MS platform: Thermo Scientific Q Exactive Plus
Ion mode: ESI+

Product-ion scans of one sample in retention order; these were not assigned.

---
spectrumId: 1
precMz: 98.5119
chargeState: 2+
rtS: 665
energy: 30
peak_mz: [55.0549, 57.9354, 60.0077, 68.1949, 71.0497, 72.9376, 79.0544, 81.0701, 87.0041, 97.0097, 113.9637, 131.9747, 138.8608, 138.9136]
I: [18, 21, 8, 37, 7, 18, 17, 100, 29, 10, 21, 10, 7, 7]

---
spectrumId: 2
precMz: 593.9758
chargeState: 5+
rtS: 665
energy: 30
peak_mz: [207.6387, 221.1385, 229.6519, 243.1515, 251.6651, 265.1637, 273.6775, 587.1683, 587.3683, 587.5678, 587.7661, 590.5721, 590.7733, 590.9722]
I: [24, 100, 29, 35, 28, 22, 25, 25, 53, 58, 22, 36, 78, 58]

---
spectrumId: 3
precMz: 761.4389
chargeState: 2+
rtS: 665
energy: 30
peak_mz: [110.0362, 133.0859, 149.0234, 177.1122, 193.0495, 237.0758, 238.0791, 281.1020, 325.1281, 369.1548, 743.9229, 752.9282, 753.4266, 761.4411]
I: [22, 37, 17, 13, 41, 100, 8, 18, 6, 6, 6, 12, 10, 44]

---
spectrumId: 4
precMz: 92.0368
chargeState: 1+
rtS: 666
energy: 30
peak_mz: [52.0189, 59.9307, 89.0021]
I: [100, 24, 77]

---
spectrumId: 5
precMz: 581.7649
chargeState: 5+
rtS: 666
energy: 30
peak_mz: [199.6269, 221.1387, 221.6403, 229.6523, 243.1521, 243.6529, 251.6641, 256.1649, 265.1653, 270.8401, 283.1749, 309.1909, 317.7041, 353.2172]
I: [13, 100, 14, 29, 38, 11, 31, 12, 29, 13, 17, 13, 12, 13]

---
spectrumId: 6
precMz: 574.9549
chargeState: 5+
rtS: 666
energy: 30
peak_mz: [199.1254, 199.6268, 207.6385, 221.1387, 221.6401, 229.6516, 243.1514, 251.6637, 265.1648, 270.8407, 283.1744, 285.5159, 309.1906, 327.2018]
I: [79, 14, 13, 100, 16, 23, 54, 20, 40, 20, 16, 15, 15, 13]

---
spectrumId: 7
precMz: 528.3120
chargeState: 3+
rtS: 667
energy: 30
peak_mz: [110.0363, 133.0860, 149.0235, 177.1123, 193.0497, 194.0530, 221.1388, 237.0761, 238.0795, 281.1026, 656.9058, 665.4200, 665.9203, 687.4324]
I: [17, 46, 27, 19, 79, 7, 9, 100, 12, 6, 7, 9, 6, 6]

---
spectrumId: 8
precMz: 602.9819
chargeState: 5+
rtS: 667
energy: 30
peak_mz: [221.1387, 229.6520, 243.1517, 251.6647, 265.1651, 273.6780, 283.1755, 595.9721, 596.1733, 596.3748, 599.3782, 599.5781, 599.7786, 599.9788]
I: [100, 30, 38, 30, 24, 18, 18, 30, 53, 42, 30, 75, 52, 30]

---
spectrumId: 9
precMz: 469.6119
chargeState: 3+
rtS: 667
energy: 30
peak_mz: [110.0363, 110.5379, 133.0859, 177.1125, 193.0497, 221.1383, 237.0764, 273.1326, 281.1021, 295.1478, 317.1599, 325.1285, 339.1722, 369.1547]
I: [100, 11, 40, 14, 18, 8, 9, 7, 20, 9, 14, 14, 13, 10]

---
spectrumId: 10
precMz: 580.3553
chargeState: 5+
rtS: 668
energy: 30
peak_mz: [199.1254, 205.1075, 221.1387, 229.6520, 243.1518, 243.6506, 251.6649, 265.1649, 283.1750, 575.6072, 575.8573, 576.1087, 576.3615, 723.4449]
I: [71, 28, 100, 26, 34, 26, 26, 28, 23, 59, 54, 53, 27, 21]

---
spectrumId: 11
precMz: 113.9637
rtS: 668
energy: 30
peak_mz: [67.8918, 70.4657, 79.3703, 97.4249, 98.6670]
I: [100, 11, 12, 56, 12]

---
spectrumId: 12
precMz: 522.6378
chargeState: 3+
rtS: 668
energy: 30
peak_mz: [110.0363, 117.0913, 124.0812, 131.0703, 133.0860, 149.0236, 177.1123, 193.0496, 194.0526, 199.1252, 221.1386, 237.0760, 238.0800, 281.1024]
I: [28, 6, 7, 6, 61, 25, 28, 65, 7, 10, 15, 100, 13, 9]

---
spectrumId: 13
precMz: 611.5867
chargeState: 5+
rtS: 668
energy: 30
peak_mz: [221.1387, 229.6520, 243.1518, 251.6644, 265.1649, 317.7053, 604.7762, 604.9773, 605.1782, 605.3767, 608.1835, 608.3828, 608.5836, 608.7841]
I: [100, 27, 37, 26, 27, 19, 24, 62, 59, 19, 39, 80, 74, 37]

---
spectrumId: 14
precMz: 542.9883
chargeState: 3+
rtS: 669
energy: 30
peak_mz: [133.0859, 149.0235, 177.1121, 193.0496, 194.0529, 199.1249, 221.1386, 237.0759, 238.0794, 281.1021, 678.9207, 687.4334, 687.9339, 709.4476]
I: [45, 27, 19, 76, 7, 5, 8, 100, 11, 6, 5, 9, 6, 5]

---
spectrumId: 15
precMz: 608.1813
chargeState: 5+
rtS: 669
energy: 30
peak_mz: [221.1387, 229.6521, 243.1519, 251.6649, 265.1649, 273.6786, 283.1758, 291.1915, 300.1926, 303.1711, 305.1502, 317.7046, 319.1656, 723.4483]
I: [100, 39, 33, 33, 25, 17, 16, 15, 14, 24, 18, 24, 16, 17]

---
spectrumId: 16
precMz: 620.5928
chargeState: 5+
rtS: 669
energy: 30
peak_mz: [221.1388, 229.6519, 243.1516, 251.6650, 265.1652, 613.5845, 613.7834, 613.9825, 616.9890, 617.1894, 617.3892, 617.5889, 617.7886, 620.5941]
I: [100, 29, 32, 25, 28, 22, 58, 49, 49, 99, 97, 40, 24, 37]

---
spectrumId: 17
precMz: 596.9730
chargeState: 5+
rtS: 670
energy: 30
peak_mz: [221.1386, 229.6523, 243.1517, 265.1646, 273.6770, 283.1745, 309.1910, 353.2175, 590.1624, 590.3637, 593.3688, 593.5679, 593.7715, 596.9734]
I: [100, 22, 43, 27, 18, 18, 16, 15, 26, 23, 29, 42, 26, 24]

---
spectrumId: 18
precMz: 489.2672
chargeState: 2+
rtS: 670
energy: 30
peak_mz: [67.7944, 73.0288, 87.0441, 89.0598, 102.0673, 110.0362, 133.0859, 149.0233, 177.1120, 193.0495, 237.0758, 238.0796, 281.1022, 724.4310]
I: [13, 67, 22, 76, 10, 40, 41, 25, 14, 65, 100, 11, 12, 10]

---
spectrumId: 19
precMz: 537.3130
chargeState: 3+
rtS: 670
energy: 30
peak_mz: [117.0909, 124.0805, 131.0702, 133.0859, 149.0235, 177.1122, 193.0497, 199.1252, 221.1386, 229.6520, 237.0760, 238.0794, 281.1022, 687.4344]
I: [5, 7, 6, 57, 26, 28, 60, 6, 13, 5, 100, 12, 9, 6]

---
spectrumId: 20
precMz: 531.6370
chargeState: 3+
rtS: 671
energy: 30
peak_mz: [110.0362, 124.0805, 131.0702, 133.0859, 149.0234, 155.0988, 177.1121, 193.0495, 199.1253, 221.1385, 237.0758, 238.0792, 243.1516, 281.1019]
I: [26, 12, 10, 87, 26, 10, 42, 49, 15, 25, 100, 10, 10, 12]

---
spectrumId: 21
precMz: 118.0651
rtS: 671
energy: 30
peak_mz: [56.9367, 67.8448, 82.8956, 97.4254]
I: [11, 100, 11, 48]

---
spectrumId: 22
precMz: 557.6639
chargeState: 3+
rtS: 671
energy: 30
peak_mz: [133.0858, 149.0234, 177.1120, 193.0495, 194.0528, 199.1251, 221.1385, 237.0757, 238.0792, 281.1021, 700.9308, 709.4456, 709.9469, 731.4587]
I: [42, 26, 20, 74, 7, 5, 10, 100, 11, 7, 6, 10, 9, 5]

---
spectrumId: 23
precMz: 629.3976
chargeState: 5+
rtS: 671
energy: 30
peak_mz: [221.1385, 229.6521, 243.1515, 251.6643, 265.1647, 283.1747, 622.3868, 622.5880, 622.7896, 625.7932, 625.9933, 626.1938, 626.3945, 629.3994]
I: [99, 29, 42, 24, 24, 21, 35, 42, 42, 46, 100, 69, 40, 42]

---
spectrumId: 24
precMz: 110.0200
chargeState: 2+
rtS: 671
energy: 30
peak_mz: [63.6056, 64.1688, 67.7886, 67.7927, 76.5126, 80.3007, 97.4251, 97.4300, 100.0899, 217.6070]
I: [16, 17, 100, 55, 20, 16, 92, 17, 16, 17]

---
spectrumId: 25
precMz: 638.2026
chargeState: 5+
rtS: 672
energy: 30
peak_mz: [221.1385, 229.6518, 243.1515, 265.1645, 631.1933, 631.3939, 631.5948, 631.7928, 634.5972, 634.7990, 634.9984, 635.1984, 635.3956, 638.2030]
I: [84, 27, 36, 24, 28, 40, 43, 25, 45, 100, 64, 32, 24, 42]

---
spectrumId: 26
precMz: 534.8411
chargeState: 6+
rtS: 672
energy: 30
peak_mz: [221.1386, 221.6404, 229.6524, 237.0761, 243.1519, 251.6647, 265.1648, 273.6778, 283.1755, 309.1907, 317.7029, 327.2012, 353.2170, 547.3322]
I: [100, 17, 19, 19, 39, 18, 28, 13, 18, 14, 11, 12, 11, 11]

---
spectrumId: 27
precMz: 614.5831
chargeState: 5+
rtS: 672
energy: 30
peak_mz: [221.1388, 229.6521, 243.1517, 243.6532, 251.6651, 265.1648, 273.6763, 283.1743, 309.1910, 327.2014, 609.6295, 610.9756, 611.1793, 611.3821]
I: [100, 17, 31, 14, 21, 26, 14, 17, 16, 13, 28, 19, 36, 20]

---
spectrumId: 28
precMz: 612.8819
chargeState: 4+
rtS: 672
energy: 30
peak_mz: [177.1122, 180.1020, 199.1252, 205.1075, 221.1387, 229.6520, 243.1516, 305.1869, 608.6268, 608.8775, 609.1275, 609.3781, 612.8848, 723.4471]
I: [100, 96, 31, 20, 55, 19, 21, 19, 33, 48, 26, 17, 17, 18]

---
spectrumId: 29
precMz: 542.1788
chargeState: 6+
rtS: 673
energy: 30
peak_mz: [229.6520, 237.0761, 243.1516, 251.6649, 265.1649, 273.6774, 281.1022, 283.1750, 300.1908, 309.1918, 317.7042, 327.2017, 353.2172, 536.6718]
I: [33, 100, 50, 30, 43, 27, 21, 28, 21, 27, 19, 20, 19, 19]

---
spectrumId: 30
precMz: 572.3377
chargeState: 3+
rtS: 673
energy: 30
peak_mz: [124.0808, 133.0860, 149.0235, 177.1123, 193.0497, 194.0531, 199.1254, 221.1388, 237.0761, 238.0794, 281.1023, 722.9449, 731.4594, 731.9612]
I: [5, 45, 29, 21, 65, 7, 5, 10, 100, 10, 8, 6, 11, 6]

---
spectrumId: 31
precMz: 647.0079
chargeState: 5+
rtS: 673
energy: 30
peak_mz: [229.6523, 243.1517, 251.6649, 265.1650, 283.1754, 640.0045, 640.1995, 640.3984, 643.4054, 643.6038, 643.8051, 644.0064, 644.2051, 647.0103]
I: [28, 38, 23, 29, 22, 18, 45, 25, 45, 100, 71, 37, 21, 41]

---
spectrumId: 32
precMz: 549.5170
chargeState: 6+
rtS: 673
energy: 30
peak_mz: [229.6517, 237.0760, 243.1516, 251.6644, 265.1652, 273.6777, 283.1761, 285.5164, 309.1922, 317.7046, 543.8441, 544.0115, 608.3863, 635.3911]
I: [72, 40, 100, 58, 68, 43, 53, 34, 32, 34, 57, 64, 29, 32]

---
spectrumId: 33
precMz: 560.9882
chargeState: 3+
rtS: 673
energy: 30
peak_mz: [124.0807, 131.0702, 133.0860, 149.0235, 155.0993, 177.1123, 193.0497, 199.1253, 221.1387, 237.0761, 238.0795, 243.1517, 265.1652, 281.1027]
I: [8, 4, 54, 24, 6, 27, 48, 11, 15, 100, 10, 6, 4, 8]

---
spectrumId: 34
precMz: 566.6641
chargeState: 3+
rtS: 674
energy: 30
peak_mz: [124.0808, 131.0701, 133.0859, 149.0235, 177.1122, 193.0496, 194.0529, 199.1254, 221.1388, 229.6521, 237.0759, 238.0795, 243.1520, 281.1024]
I: [7, 5, 56, 27, 30, 55, 5, 9, 15, 5, 100, 10, 5, 11]

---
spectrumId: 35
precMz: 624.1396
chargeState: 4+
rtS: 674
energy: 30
peak_mz: [177.1122, 199.1254, 205.1076, 221.1387, 243.1518, 243.6505, 301.1555, 468.2127, 469.2157, 619.6339, 619.8851, 620.1323, 624.1446, 767.4713]
I: [100, 34, 18, 54, 17, 18, 17, 20, 16, 26, 42, 20, 32, 20]

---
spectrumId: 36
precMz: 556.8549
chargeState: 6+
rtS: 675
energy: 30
peak_mz: [229.6517, 237.0760, 243.1517, 251.6650, 265.1645, 273.6777, 281.1022, 283.1754, 295.6915, 327.2010, 353.2181, 551.1808, 551.3458, 709.4429]
I: [37, 100, 65, 29, 54, 24, 20, 31, 20, 20, 20, 23, 23, 21]

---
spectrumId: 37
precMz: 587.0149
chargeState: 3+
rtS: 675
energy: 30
peak_mz: [133.0859, 149.0235, 177.1122, 193.0496, 194.0530, 221.1385, 237.0759, 238.0794, 251.6647, 281.1023, 581.3403, 744.9590, 753.4721, 753.9729]
I: [44, 22, 21, 59, 5, 9, 100, 11, 5, 8, 5, 5, 12, 7]

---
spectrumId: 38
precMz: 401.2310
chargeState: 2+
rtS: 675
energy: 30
peak_mz: [121.0883, 124.0757, 148.1121, 166.0864, 180.1019, 181.1049, 276.1470, 291.1709, 303.1706, 304.1743, 338.6894, 374.2077, 387.2150, 511.2909]
I: [6, 17, 18, 67, 100, 8, 11, 16, 61, 9, 6, 11, 22, 16]

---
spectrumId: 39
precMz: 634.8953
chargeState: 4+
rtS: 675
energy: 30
peak_mz: [177.1122, 199.1254, 205.1074, 221.1387, 229.6522, 243.1520, 251.6651, 265.6624, 630.6406, 630.8905, 631.1409, 631.3907, 634.8975, 767.4725]
I: [100, 24, 20, 48, 18, 17, 17, 15, 31, 49, 38, 17, 30, 21]

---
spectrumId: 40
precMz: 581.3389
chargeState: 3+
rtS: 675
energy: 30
peak_mz: [124.0807, 131.0704, 133.0860, 149.0235, 177.1122, 193.0496, 199.1255, 221.1388, 237.0760, 238.0794, 243.1518, 281.1022, 325.1290, 753.9727]
I: [8, 5, 57, 24, 29, 51, 8, 16, 100, 11, 7, 13, 6, 5]

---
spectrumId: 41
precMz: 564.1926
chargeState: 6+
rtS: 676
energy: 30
peak_mz: [237.0760, 243.1518, 251.6651, 265.1648, 283.1748, 285.5164, 300.1922, 309.1916, 327.2018, 353.2191, 371.2279, 547.3345, 558.6854, 558.8496]
I: [25, 100, 44, 62, 41, 30, 27, 28, 35, 26, 25, 33, 28, 26]

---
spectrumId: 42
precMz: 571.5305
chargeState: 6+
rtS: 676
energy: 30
peak_mz: [237.0760, 243.1518, 251.6649, 265.1649, 273.6780, 281.1029, 283.1752, 295.6921, 309.1911, 327.2012, 353.2178, 565.8562, 566.0223, 652.4092]
I: [100, 65, 33, 39, 25, 24, 28, 21, 21, 19, 24, 27, 23, 20]

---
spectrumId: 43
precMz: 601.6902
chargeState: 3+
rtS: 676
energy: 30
peak_mz: [133.0858, 149.0234, 177.1121, 193.0495, 194.0528, 199.1252, 221.1385, 229.6518, 237.0759, 238.0792, 281.1018, 766.9714, 775.4848, 775.9866]
I: [43, 24, 20, 61, 5, 5, 11, 5, 100, 10, 9, 5, 13, 9]

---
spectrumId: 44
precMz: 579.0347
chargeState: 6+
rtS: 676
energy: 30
peak_mz: [243.1516, 243.6533, 251.6647, 265.1646, 273.6781, 283.1757, 309.1907, 327.2017, 353.2166, 573.0290, 573.1924, 573.3580, 573.5280, 576.1975]
I: [100, 28, 42, 58, 33, 51, 35, 30, 36, 30, 53, 50, 38, 33]

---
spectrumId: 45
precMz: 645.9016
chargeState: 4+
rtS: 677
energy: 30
peak_mz: [177.1122, 193.0492, 199.1255, 205.1076, 221.1384, 229.6515, 243.1519, 243.6501, 641.6460, 641.8972, 642.1466, 645.9050, 767.4712, 811.4966]
I: [100, 19, 29, 20, 58, 19, 20, 18, 26, 55, 33, 38, 21, 18]

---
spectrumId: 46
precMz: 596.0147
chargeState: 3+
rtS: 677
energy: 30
peak_mz: [124.0807, 131.0703, 133.0860, 149.0235, 177.1123, 193.0497, 194.0529, 199.1254, 221.1388, 229.6520, 237.0761, 238.0792, 243.1517, 281.1025]
I: [8, 6, 66, 26, 33, 56, 6, 11, 17, 6, 100, 14, 7, 15]

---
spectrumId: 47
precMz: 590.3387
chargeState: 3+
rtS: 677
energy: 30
peak_mz: [124.0808, 133.0860, 146.0939, 149.0236, 155.0990, 177.1123, 193.0497, 199.1253, 221.1388, 237.0761, 238.0794, 243.1519, 281.1024, 343.1657]
I: [17, 100, 10, 19, 10, 53, 40, 20, 29, 86, 11, 13, 12, 20]

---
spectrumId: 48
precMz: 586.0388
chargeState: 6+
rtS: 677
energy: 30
peak_mz: [243.1516, 251.6649, 265.1651, 281.1021, 283.1757, 325.1285, 327.2021, 545.9864, 580.5316, 580.6990, 580.8628, 581.3403, 583.5363, 753.4747]
I: [100, 57, 73, 40, 50, 34, 35, 34, 74, 61, 41, 43, 44, 35]

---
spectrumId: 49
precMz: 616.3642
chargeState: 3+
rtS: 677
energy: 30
peak_mz: [133.0859, 149.0235, 177.1122, 193.0497, 199.1253, 221.1386, 237.0760, 238.0794, 281.1023, 610.6907, 616.3698, 788.9843, 797.4985, 797.9996]
I: [45, 22, 22, 62, 6, 10, 100, 10, 9, 7, 7, 5, 13, 8]

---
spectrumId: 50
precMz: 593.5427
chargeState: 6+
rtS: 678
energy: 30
peak_mz: [251.6654, 265.1645, 270.8395, 273.6776, 283.1750, 309.1907, 317.7046, 327.2021, 344.1734, 587.8686, 588.0341, 590.7055, 590.8727, 679.4153]
I: [68, 100, 54, 64, 71, 48, 39, 43, 90, 92, 85, 83, 63, 41]

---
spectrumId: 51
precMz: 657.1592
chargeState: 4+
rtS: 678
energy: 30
peak_mz: [199.1251, 205.1071, 221.1385, 229.6520, 243.1516, 243.6507, 265.6631, 287.6767, 652.6545, 652.9028, 653.1509, 653.4025, 657.1606, 796.8271]
I: [41, 23, 71, 18, 23, 18, 21, 15, 30, 61, 33, 19, 100, 16]

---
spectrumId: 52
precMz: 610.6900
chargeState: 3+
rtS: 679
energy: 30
peak_mz: [133.0859, 146.0938, 149.0234, 155.0991, 177.1121, 180.1016, 193.0496, 199.1252, 221.1385, 237.0759, 238.0793, 243.1514, 251.6647, 281.1024]
I: [96, 12, 22, 11, 52, 14, 45, 16, 30, 100, 10, 13, 10, 17]

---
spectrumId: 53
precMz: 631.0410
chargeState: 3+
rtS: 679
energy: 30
peak_mz: [133.0859, 149.0234, 177.1121, 193.0495, 194.0529, 221.1386, 237.0759, 238.0792, 281.1022, 325.1275, 625.7003, 631.0428, 819.5107, 820.0123]
I: [42, 23, 21, 56, 6, 10, 100, 13, 11, 5, 6, 6, 11, 11]

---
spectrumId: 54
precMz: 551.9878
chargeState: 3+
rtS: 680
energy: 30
peak_mz: [117.0910, 124.0813, 131.0702, 133.0858, 146.0939, 149.0234, 155.0992, 177.1120, 193.0496, 199.1252, 221.1385, 237.0759, 243.1515, 281.1021]
I: [9, 15, 8, 100, 12, 15, 8, 46, 22, 16, 24, 19, 9, 15]

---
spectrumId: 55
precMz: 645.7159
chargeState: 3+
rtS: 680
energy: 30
peak_mz: [133.0858, 149.0234, 177.1121, 193.0495, 199.1250, 221.1386, 237.0758, 238.0793, 281.1020, 640.0416, 640.3759, 645.7175, 841.5245, 842.0251]
I: [46, 21, 24, 63, 7, 12, 100, 10, 9, 10, 7, 13, 13, 7]

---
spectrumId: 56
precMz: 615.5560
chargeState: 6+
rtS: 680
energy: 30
peak_mz: [265.1648, 281.1024, 283.1753, 285.5155, 300.1910, 309.1910, 325.1292, 327.2007, 353.2173, 609.8826, 610.0503, 610.6926, 612.7217, 612.8835]
I: [100, 74, 68, 50, 49, 61, 54, 50, 50, 52, 82, 60, 74, 56]

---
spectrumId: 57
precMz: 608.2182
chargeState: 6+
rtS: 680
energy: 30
peak_mz: [251.6649, 265.1649, 283.1757, 287.1388, 288.1426, 291.1704, 292.1737, 301.1548, 303.1704, 304.1740, 305.1497, 306.1535, 319.1663, 327.2021]
I: [27, 49, 31, 35, 24, 54, 40, 22, 100, 90, 55, 43, 23, 21]

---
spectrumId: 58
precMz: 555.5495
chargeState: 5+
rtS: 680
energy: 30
peak_mz: [193.0496, 199.1253, 221.1386, 229.6516, 237.0758, 243.1515, 243.6521, 251.6649, 265.1648, 281.1024, 283.1751, 325.1283, 369.1545, 552.3445]
I: [61, 64, 100, 24, 74, 50, 17, 17, 29, 56, 22, 36, 23, 16]

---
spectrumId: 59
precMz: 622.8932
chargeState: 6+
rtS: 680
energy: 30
peak_mz: [265.1647, 283.1745, 299.1395, 301.1549, 305.1505, 414.1780, 466.1981, 468.2134, 498.2234, 499.2287, 587.2870, 605.2969, 617.3878, 620.2243]
I: [23, 17, 33, 42, 19, 22, 20, 100, 37, 17, 38, 87, 17, 21]

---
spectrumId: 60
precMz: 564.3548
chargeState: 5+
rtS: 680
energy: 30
peak_mz: [199.1255, 205.1076, 221.1387, 229.6511, 237.0764, 243.1516, 251.6652, 265.1644, 560.9512, 561.1519, 561.3503, 561.5529, 564.3612, 679.4177]
I: [80, 23, 100, 22, 21, 46, 22, 27, 25, 39, 45, 29, 26, 30]

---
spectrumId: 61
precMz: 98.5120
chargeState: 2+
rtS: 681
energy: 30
peak_mz: [55.0549, 56.9429, 57.9355, 59.9339, 70.0655, 72.9378, 79.0546, 81.0701, 87.0043, 88.0047, 96.0092, 97.0102, 113.9638, 131.9743]
I: [18, 9, 22, 9, 8, 21, 27, 100, 33, 10, 9, 11, 23, 11]

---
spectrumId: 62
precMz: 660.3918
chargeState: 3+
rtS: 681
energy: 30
peak_mz: [149.0235, 177.1123, 193.0497, 194.0531, 199.1253, 221.1386, 237.0760, 238.0794, 281.1024, 325.1284, 655.0521, 660.3938, 863.5392, 864.0386]
I: [20, 24, 53, 5, 7, 12, 100, 11, 12, 6, 9, 12, 10, 13]

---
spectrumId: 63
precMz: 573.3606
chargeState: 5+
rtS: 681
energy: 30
peak_mz: [199.1255, 205.1073, 221.1387, 221.6398, 229.6521, 243.1518, 251.6649, 265.1647, 281.1028, 283.1748, 309.1916, 569.7561, 569.9553, 570.1566]
I: [66, 15, 100, 17, 19, 39, 21, 30, 16, 24, 15, 25, 29, 23]

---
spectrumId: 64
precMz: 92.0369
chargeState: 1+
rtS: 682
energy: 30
peak_mz: [52.0189, 59.9307, 75.0879, 89.0021]
I: [100, 26, 22, 92]

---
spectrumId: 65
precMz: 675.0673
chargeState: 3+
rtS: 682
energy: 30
peak_mz: [149.0235, 177.1122, 193.0496, 199.1252, 221.1385, 237.0760, 238.0794, 281.1022, 325.1285, 669.3930, 669.7269, 675.0675, 885.5509, 886.0521]
I: [19, 28, 52, 6, 13, 100, 11, 12, 6, 11, 8, 18, 13, 8]

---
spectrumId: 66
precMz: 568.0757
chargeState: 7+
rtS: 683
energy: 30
peak_mz: [273.6786, 281.1014, 283.1747, 285.5168, 295.6917, 309.1912, 325.1266, 327.2021, 353.2163, 371.2293, 415.2543, 459.2816, 487.3451, 488.3449]
I: [64, 49, 100, 38, 41, 61, 43, 67, 54, 57, 40, 49, 55, 60]

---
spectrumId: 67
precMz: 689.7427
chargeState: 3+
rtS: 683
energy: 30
peak_mz: [149.0235, 177.1122, 193.0496, 199.1253, 221.1386, 237.0760, 238.0793, 281.1023, 325.1286, 684.0688, 684.4019, 689.7446, 907.5640, 908.0657]
I: [21, 25, 54, 8, 11, 100, 12, 14, 6, 8, 11, 16, 10, 10]

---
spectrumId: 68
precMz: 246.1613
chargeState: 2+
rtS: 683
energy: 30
peak_mz: [57.0705, 58.9956, 60.0814, 71.0861, 85.0286, 86.9900, 105.0006, 223.1586, 258.1703, 272.1863, 286.2014, 300.2167, 314.2324, 370.2959]
I: [31, 35, 15, 14, 100, 46, 28, 16, 8, 15, 10, 13, 19, 32]

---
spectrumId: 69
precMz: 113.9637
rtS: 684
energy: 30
peak_mz: [80.1487, 97.4229, 105.3104, 105.8807]
I: [21, 100, 21, 22]

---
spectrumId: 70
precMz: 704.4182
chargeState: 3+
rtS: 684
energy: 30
peak_mz: [149.0234, 177.1121, 193.0496, 221.1386, 237.0759, 238.0792, 281.1022, 325.1285, 369.1545, 698.7437, 699.0772, 704.4208, 929.5776, 930.0797]
I: [22, 26, 51, 13, 100, 12, 18, 10, 6, 8, 10, 17, 9, 9]

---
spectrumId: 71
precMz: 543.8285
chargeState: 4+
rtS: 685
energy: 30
peak_mz: [155.0990, 177.1121, 193.0495, 194.0528, 199.1251, 221.1385, 229.6518, 237.0759, 238.0792, 243.1518, 281.1022, 719.0930, 719.4293, 719.7596]
I: [9, 42, 76, 8, 11, 21, 7, 100, 12, 8, 9, 9, 11, 7]

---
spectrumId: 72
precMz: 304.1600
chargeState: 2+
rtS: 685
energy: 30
peak_mz: [67.8813, 106.0650, 124.0758, 126.0916, 148.0757, 149.0790, 150.0913, 166.0863, 180.1021, 181.1053, 231.1491, 273.1598, 274.1631, 291.1707]
I: [3, 2, 9, 4, 100, 7, 2, 28, 6, 5, 3, 33, 5, 9]

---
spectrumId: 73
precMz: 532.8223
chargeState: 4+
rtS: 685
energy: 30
peak_mz: [149.0235, 155.0995, 177.1123, 193.0497, 199.1255, 221.1388, 237.0761, 238.0791, 265.1649, 281.1023, 325.1286, 369.1551, 510.7840, 524.7787]
I: [31, 18, 87, 90, 27, 38, 100, 14, 15, 43, 32, 27, 19, 15]

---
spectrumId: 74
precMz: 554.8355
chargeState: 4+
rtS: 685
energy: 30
peak_mz: [155.0992, 177.1123, 193.0496, 194.0532, 199.1254, 221.1387, 237.0761, 238.0793, 243.1518, 281.1021, 325.1289, 369.1549, 734.1050, 734.4391]
I: [8, 44, 79, 8, 14, 21, 100, 15, 9, 16, 11, 9, 9, 8]

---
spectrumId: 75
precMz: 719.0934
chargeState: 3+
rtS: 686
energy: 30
peak_mz: [149.0235, 177.1123, 193.0496, 199.1267, 221.1386, 237.0760, 238.0795, 281.1022, 325.1291, 369.1546, 713.4191, 713.7556, 719.0933, 951.5898]
I: [25, 33, 59, 8, 18, 100, 11, 27, 21, 12, 13, 12, 40, 10]

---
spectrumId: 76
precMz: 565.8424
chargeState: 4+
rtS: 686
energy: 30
peak_mz: [177.1123, 193.0497, 194.0531, 199.1255, 221.1387, 237.0761, 238.0793, 243.1517, 281.1024, 325.1286, 369.1546, 748.4451, 748.7819, 749.1133]
I: [40, 75, 7, 13, 22, 100, 15, 8, 12, 7, 6, 7, 12, 8]

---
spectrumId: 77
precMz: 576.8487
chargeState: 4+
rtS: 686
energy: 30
peak_mz: [177.1123, 193.0497, 194.0530, 199.1254, 221.1387, 229.6521, 237.0760, 238.0793, 243.1516, 265.1649, 281.1023, 325.1288, 369.1550, 763.4557]
I: [40, 75, 8, 10, 21, 6, 100, 13, 8, 6, 17, 10, 9, 10]

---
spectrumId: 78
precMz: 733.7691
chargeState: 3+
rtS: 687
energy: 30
peak_mz: [177.1122, 193.0496, 199.1255, 221.1387, 237.0760, 238.0795, 281.1022, 325.1287, 369.1552, 728.0957, 728.4269, 733.7715, 973.6027, 974.1039]
I: [33, 70, 9, 17, 100, 10, 37, 27, 13, 20, 13, 46, 11, 9]

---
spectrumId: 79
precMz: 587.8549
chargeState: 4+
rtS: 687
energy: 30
peak_mz: [177.1123, 193.0496, 194.0532, 199.1253, 221.1386, 237.0760, 238.0794, 243.1518, 251.6645, 281.1025, 325.1282, 583.8510, 778.1309, 778.4614]
I: [38, 82, 9, 11, 21, 100, 13, 8, 7, 12, 7, 9, 8, 6]

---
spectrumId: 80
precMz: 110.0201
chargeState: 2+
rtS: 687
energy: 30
peak_mz: [67.8973, 67.9012, 95.1184, 97.4268, 195.0276, 214.2008, 216.3728]
I: [32, 100, 15, 63, 16, 16, 15]

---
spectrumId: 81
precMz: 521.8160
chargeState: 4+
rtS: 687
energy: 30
peak_mz: [149.0232, 155.0987, 176.0752, 177.1120, 193.0495, 198.0887, 199.1254, 221.1385, 237.0757, 281.1018, 325.1287, 369.1542, 398.2059, 413.1801]
I: [33, 19, 38, 100, 72, 25, 33, 50, 51, 87, 60, 36, 39, 25]

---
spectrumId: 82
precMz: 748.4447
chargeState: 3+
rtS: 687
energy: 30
peak_mz: [177.1121, 193.0496, 194.0529, 221.1383, 229.6519, 237.0759, 238.0796, 281.1022, 325.1286, 369.1547, 742.7684, 743.1017, 743.4359, 748.4464]
I: [38, 75, 10, 19, 10, 100, 12, 45, 35, 18, 14, 17, 10, 48]

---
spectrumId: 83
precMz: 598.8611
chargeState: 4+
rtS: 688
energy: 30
peak_mz: [177.1121, 193.0495, 194.0531, 199.1252, 221.1386, 237.0759, 238.0794, 243.1514, 281.1022, 325.1286, 369.1548, 594.6056, 594.8561, 792.8021]
I: [40, 69, 8, 12, 20, 100, 12, 8, 19, 11, 8, 9, 9, 7]

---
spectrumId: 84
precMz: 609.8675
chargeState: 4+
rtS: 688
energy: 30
peak_mz: [177.1122, 180.1018, 193.0496, 194.0531, 199.1252, 221.1386, 237.0759, 238.0793, 281.1024, 325.1284, 605.6107, 605.8622, 606.1152, 807.4818]
I: [43, 8, 77, 8, 13, 23, 100, 13, 14, 8, 8, 15, 10, 9]

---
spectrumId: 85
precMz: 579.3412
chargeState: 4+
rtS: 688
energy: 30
peak_mz: [168.1070, 175.0968, 177.1123, 193.0497, 194.0529, 199.1254, 221.1388, 229.6519, 237.0761, 238.0795, 243.1519, 265.1648, 281.1024, 325.1288]
I: [12, 10, 61, 75, 8, 21, 35, 10, 100, 11, 15, 10, 16, 11]

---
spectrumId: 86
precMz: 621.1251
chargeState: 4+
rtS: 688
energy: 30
peak_mz: [177.1122, 193.0497, 194.0531, 199.1254, 221.1389, 237.0761, 238.0795, 243.1517, 251.6650, 281.1024, 325.1288, 616.6187, 616.8701, 617.1198]
I: [42, 76, 9, 12, 24, 100, 13, 8, 8, 21, 13, 10, 15, 11]

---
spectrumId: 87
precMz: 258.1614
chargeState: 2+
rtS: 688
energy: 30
peak_mz: [55.0550, 57.0704, 60.0815, 69.0706, 83.0859, 85.0286, 88.0397, 121.0648, 141.5887, 148.5965, 149.0599, 162.1126, 165.0548, 394.2957]
I: [8, 12, 8, 12, 10, 50, 8, 46, 9, 12, 100, 20, 20, 8]

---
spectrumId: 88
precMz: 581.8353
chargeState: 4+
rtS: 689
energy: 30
peak_mz: [168.1069, 176.0756, 177.1123, 193.0496, 199.1255, 221.1388, 237.0760, 238.0793, 243.1518, 265.1642, 281.1025, 283.1749, 325.1283, 369.1543]
I: [9, 10, 85, 74, 27, 43, 100, 13, 14, 9, 33, 9, 23, 12]

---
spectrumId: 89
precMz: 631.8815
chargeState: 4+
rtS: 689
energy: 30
peak_mz: [177.1122, 193.0497, 194.0531, 199.1253, 221.1387, 237.0760, 238.0796, 243.1516, 281.1023, 325.1285, 627.6263, 627.8764, 628.1252, 758.1418]
I: [42, 71, 7, 14, 22, 100, 13, 8, 15, 9, 12, 21, 11, 7]

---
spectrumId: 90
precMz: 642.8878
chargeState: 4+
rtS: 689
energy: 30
peak_mz: [177.1122, 193.0496, 194.0531, 199.1251, 221.1386, 237.0759, 238.0794, 243.1516, 281.1021, 325.1283, 369.1542, 638.6324, 638.8832, 639.1318]
I: [38, 73, 8, 12, 21, 100, 12, 9, 20, 11, 8, 10, 19, 11]

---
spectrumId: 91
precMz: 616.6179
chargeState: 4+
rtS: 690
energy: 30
peak_mz: [175.0963, 177.1122, 193.0495, 194.0535, 199.1252, 221.1385, 237.0758, 238.0791, 243.1518, 265.1652, 281.1022, 283.1750, 325.1282, 369.1544]
I: [9, 69, 68, 8, 26, 41, 100, 14, 12, 10, 19, 9, 14, 9]
